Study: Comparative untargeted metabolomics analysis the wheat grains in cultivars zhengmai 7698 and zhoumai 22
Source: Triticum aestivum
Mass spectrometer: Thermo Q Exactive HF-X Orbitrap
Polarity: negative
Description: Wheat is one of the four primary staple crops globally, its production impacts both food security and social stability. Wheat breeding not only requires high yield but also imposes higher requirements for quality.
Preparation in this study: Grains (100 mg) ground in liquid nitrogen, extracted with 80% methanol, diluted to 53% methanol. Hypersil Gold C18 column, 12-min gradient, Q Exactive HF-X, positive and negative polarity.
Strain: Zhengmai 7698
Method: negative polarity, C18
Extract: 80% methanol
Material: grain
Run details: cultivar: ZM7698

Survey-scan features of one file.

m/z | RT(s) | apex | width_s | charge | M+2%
207.030 | 345 | 6.0e6 | 4 | - | -
202.993 | 345 | 4.6e6 | 47 | - | -
207.005 | 345 | 3.4e6 | 21 | - | -
132.990 | 345 | 2.8e6 | 54 | - | -
128.996 | 345 | 2.6e6 | 52 | - | -
415.198 | 345 | 2.3e6 | 8 | - | -
203.128 | 345 | 2.3e6 | 5 | - | -
271.155 | 345 | 1.8e6 | 18 | - | -
695.351 | 345 | 1.4e6 | 12 | - | -
205.029 | 345 | 1.3e6 | 32 | - | -
159.006 | 345 | 1.3e6 | 43 | - | -
227.004 | 345 | 1.1e6 | 2 | - | -
305.023 | 346 | 7.0e6 | 26 | - | -
171.066 | 346 | 5.2e6 | 5 | - | -
349.012 | 346 | 4.7e6 | 63 | - | -
359.208 | 346 | 4.2e6 | 14 | - | -
279.091 | 346 | 3.6e6 | 7 | - | -
287.032 | 346 | 3.1e6 | 26 | - | -
371.078 | 346 | 3.0e6 | 5 | - | -
248.999 | 346 | 2.8e6 | 37 | - | -
437.203 | 346 | 2.8e6 | 5 | - | -
577.324 | 346 | 2.7e6 | 10 | - | -
127.075 | 346 | 2.6e6 | 5 | - | -
767.371 | 346 | 2.6e6 | 16 | - | -
621.220 | 346 | 2.1e6 | 4 | - | -
695.402 | 346 | 2.0e6 | 4 | - | -
191.013 | 346 | 1.9e6 | 48 | - | -
135.005 | 346 | 1.9e6 | 47 | - | -
211.018 | 346 | 1.8e6 | 39 | - | -
319.140 | 346 | 1.8e6 | 3 | - | -
231.124 | 346 | 1.6e6 | 2 | - | -
261.035 | 346 | 1.5e6 | 4 | - | -
317.197 | 346 | 1.5e6 | 9 | - | -
313.031 | 346 | 1.4e6 | 33 | - | -
241.144 | 346 | 1.1e6 | 3 | - | -
351.028 | 346 | 1.1e6 | 24 | - | -
230.987 | 346 | 7.8e6 | 27 | - | -
301.011 | 346 | 4.6e6 | 51 | - | -
217.009 | 346 | 2.1e6 | 42 | - | -
1272.549 | 346 | 2.0e6 | 4 | - | -
331.119 | 346 | 2.0e6 | 4 | - | -
293.025 | 346 | 1.2e6 | 20 | - | -
289.011 | 347 | 5.8e6 | 44 | - | -
325.108 | 347 | 3.4e6 | 5 | - | -
283.020 | 347 | 2.6e6 | 49 | - | -
1272.215 | 347 | 2.2e6 | 4 | - | -
179.012 | 347 | 2.2e6 | 46 | - | -
197.118 | 347 | 1.8e6 | 5 | - | -
297.113 | 347 | 1.4e6 | 3 | - | -
409.050 | 348 | 1.1e6 | 6 | - | -
681.371 | 348 | 6.1e6 | 9 | 1 | -
333.018 | 348 | 5.9e6 | 35 | - | -
373.088 | 348 | 4.7e6 | 5 | - | -
146.987 | 348 | 4.4e6 | 58 | - | -
198.998 | 348 | 4.3e6 | 20 | - | -
679.355 | 348 | 4.1e6 | 12 | 1 | -
253.010 | 348 | 3.4e6 | 41 | - | -
331.021 | 348 | 3.2e6 | 63 | - | -
263.129 | 348 | 3.2e6 | 4 | - | -
441.075 | 348 | 2.8e6 | 5 | - | -
175.097 | 348 | 2.7e6 | 4 | - | -
193.008 | 348 | 2.5e6 | 18 | - | -
347.033 | 348 | 2.2e6 | 38 | - | -
723.382 | 348 | 2.2e6 | 10 | - | -
449.203 | 348 | 1.7e6 | 7 | - | -
210.982 | 348 | 1.5e6 | 24 | - | -
214.993 | 349 | 7.3e6 | 36 | - | -
319.001 | 349 | 6.7e6 | 49 | - | -
210.999 | 349 | 6.4e6 | 22 | - | -
321.017 | 349 | 5.8e6 | 39 | - | -
509.260 | 349 | 5.1e6 | 7 | 1 | -
178.992 | 349 | 5.0e6 | 37 | - | -
235.000 | 349 | 4.8e6 | 40 | - | -
334.995 | 349 | 4.7e6 | 73 | - | -
197.003 | 349 | 4.5e6 | 54 | - | -
152.996 | 349 | 4.4e6 | 55 | - | -
219.004 | 349 | 3.8e6 | 24 | - | -
375.166 | 349 | 3.7e6 | 5 | - | -
190.993 | 349 | 3.7e6 | 38 | - | -
140.995 | 349 | 3.4e6 | 42 | - | -
375.104 | 349 | 3.2e6 | 5 | - | -
499.233 | 349 | 3.1e6 | 2 | - | -
411.201 | 349 | 2.9e6 | 16 | - | -
138.019 | 349 | 2.7e6 | 4 | - | -
335.033 | 349 | 2.7e6 | 30 | - | -
185.002 | 349 | 2.6e6 | 41 | - | -
363.027 | 349 | 2.6e6 | 64 | - | -
227.013 | 349 | 2.4e6 | 29 | - | -
123.080 | 349 | 2.3e6 | 4 | - | -
275.013 | 349 | 2.3e6 | 55 | - | -
260.980 | 349 | 2.3e6 | 39 | - | -
427.040 | 349 | 2.3e6 | 34 | - | -
531.281 | 349 | 2.3e6 | 25 | - | -
175.112 | 349 | 2.1e6 | 4 | - | -
443.091 | 349 | 1.6e6 | 3 | - | -
203.013 | 349 | 1.6e6 | 38 | - | -
295.072 | 349 | 1.5e6 | 2 | - | -
201.014 | 349 | 1.3e6 | 12 | - | -
369.228 | 349 | 1.2e6 | 6 | - | -
509.063 | 349 | 1.2e6 | 2 | - | -
297.036 | 349 | 1.2e6 | 15 | - | -
365.182 | 349 | 1.1e6 | 2 | - | -
248.979 | 349 | 6.2e6 | 5 | - | -
285.016 | 349 | 2.9e6 | 43 | - | -
355.083 | 349 | 2.3e6 | 5 | - | -
259.019 | 349 | 1.7e6 | 34 | - | -
677.340 | 349 | 1.6e6 | 9 | - | -
221.003 | 350 | 3.4e6 | 40 | - | -
173.002 | 350 | 2.2e6 | 51 | - | -
169.086 | 350 | 1.6e6 | 5 | - | -
279.026 | 350 | 1.5e6 | 23 | - | -
220.984 | 351 | 6.2e6 | 46 | - | -
341.109 | 351 | 4.4e6 | 30 | - | -
265.106 | 351 | 4.4e6 | 8 | - | -
345.054 | 351 | 3.9e6 | 5 | - | -
271.050 | 351 | 1.8e6 | 2 | - | -
320.982 | 351 | 1.3e6 | 15 | - | -
292.011 | 351 | 1.2e6 | 7 | - | -
151.000 | 351 | 1.1e6 | 5 | - | -
337.029 | 351 | 5.7e6 | 22 | - | -
353.024 | 351 | 4.5e6 | 33 | - | -
164.996 | 351 | 3.6e6 | 48 | - | -
315.027 | 351 | 2.8e6 | 36 | - | -
319.038 | 351 | 2.6e6 | 24 | - | -
861.247 | 351 | 2.4e6 | 4 | - | -
329.023 | 351 | 2.2e6 | 49 | - | -
413.042 | 351 | 2.2e6 | 5 | - | -
765.356 | 351 | 1.7e6 | 12 | - | -
433.245 | 351 | 1.5e6 | 21 | - | -
161.001 | 351 | 1.4e6 | 38 | - | -
721.366 | 351 | 1.3e6 | 6 | - | -
299.032 | 351 | 1.3e6 | 4 | - | -
330.984 | 351 | 1.2e6 | 7 | - | -
439.292 | 352 | 1.9e6 | 5 | - | -
481.031 | 352 | 1.6e6 | 6 | - | -
237.035 | 352 | 1.5e6 | 16 | - | -
357.192 | 352 | 1.4e6 | 17 | - | -
465.038 | 352 | 1.3e6 | 16 | - | -
231.005 | 352 | 5.7e6 | 24 | - | -
304.986 | 352 | 3.2e6 | 57 | - | -
239.090 | 352 | 3.1e6 | 4 | - | -
253.144 | 352 | 2.5e6 | 7 | - | -
539.345 | 352 | 1.4e6 | 4 | - | -
217.144 | 353 | 2.4e6 | 4 | - | -
229.108 | 353 | 1.6e6 | 3 | - | -
224.979 | 353 | 1.4e6 | 4 | - | -
267.124 | 354 | 4.2e6 | 5 | - | -
176.997 | 354 | 3.5e6 | 26 | - | -
223.134 | 354 | 1.7e6 | 4 | - | -
187.018 | 354 | 1.2e6 | 25 | - | -
224.995 | 354 | 6.6e6 | 17 | - | -
173.118 | 354 | 3.8e6 | 4 | - | -
373.187 | 354 | 3.4e6 | 5 | - | -
379.213 | 354 | 2.8e6 | 5 | - | -
289.106 | 354 | 2.4e6 | 4 | - | -
183.004 | 354 | 2.2e6 | 3 | - | -
269.140 | 354 | 2.2e6 | 6 | - | -
143.070 | 354 | 1.3e6 | 3 | - | -
515.036 | 354 | 1.1e6 | 5 | - | -
196.984 | 355 | 6.5e6 | 5 | - | -
283.001 | 355 | 5.8e6 | 50 | - | -
245.003 | 355 | 5.3e6 | 32 | - | -
208.984 | 355 | 4.9e6 | 10 | - | -
271.001 | 355 | 4.6e6 | 43 | - | -
267.006 | 355 | 4.6e6 | 43 | - | -
341.104 | 355 | 4.3e6 | 3 | - | -
166.992 | 355 | 4.2e6 | 31 | - | -
381.018 | 355 | 4.0e6 | 64 | - | -
205.008 | 355 | 3.8e6 | 35 | - | -
241.108 | 355 | 2.9e6 | 5 | - | -
495.245 | 355 | 2.2e6 | 8 | - | -
379.161 | 355 | 2.2e6 | 3 | - | -
457.242 | 355 | 2.0e6 | 11 | - | -
213.014 | 355 | 1.9e6 | 32 | - | -
357.098 | 355 | 1.9e6 | 2 | - | -
523.022 | 355 | 1.8e6 | 64 | - | -
291.026 | 355 | 1.3e6 | 24 | - | -
225.015 | 355 | 1.3e6 | 14 | - | -
262.976 | 355 | 8.3e6 | 4 | - | -
607.334 | 355 | 5.9e6 | 5 | 1 | -
212.998 | 355 | 4.5e6 | 19 | - | -
525.198 | 355 | 3.3e6 | 4 | - | -
675.322 | 355 | 2.8e6 | 6 | - | -
395.034 | 355 | 2.2e6 | 48 | - | -
769.387 | 355 | 1.5e6 | 7 | - | -
267.026 | 355 | 1.4e6 | 36 | - | -
673.306 | 355 | 1.2e6 | 4 | - | -
351.008 | 356 | 8.0e6 | 38 | - | -
387.239 | 356 | 6.8e6 | 21 | 1 | -
367.002 | 356 | 4.6e6 | 68 | - | -
413.024 | 356 | 3.4e6 | 58 | - | -
277.108 | 356 | 3.1e6 | 6 | - | -
385.030 | 356 | 2.8e6 | 42 | - | -
683.387 | 356 | 2.6e6 | 8 | - | -
425.024 | 356 | 2.5e6 | 63 | - | -
399.109 | 356 | 2.5e6 | 5 | - | -
465.271 | 356 | 2.1e6 | 4 | - | -
585.290 | 356 | 1.8e6 | 14 | - | -
515.286 | 356 | 1.8e6 | 14 | - | -
631.332 | 356 | 1.7e6 | 4 | - | -
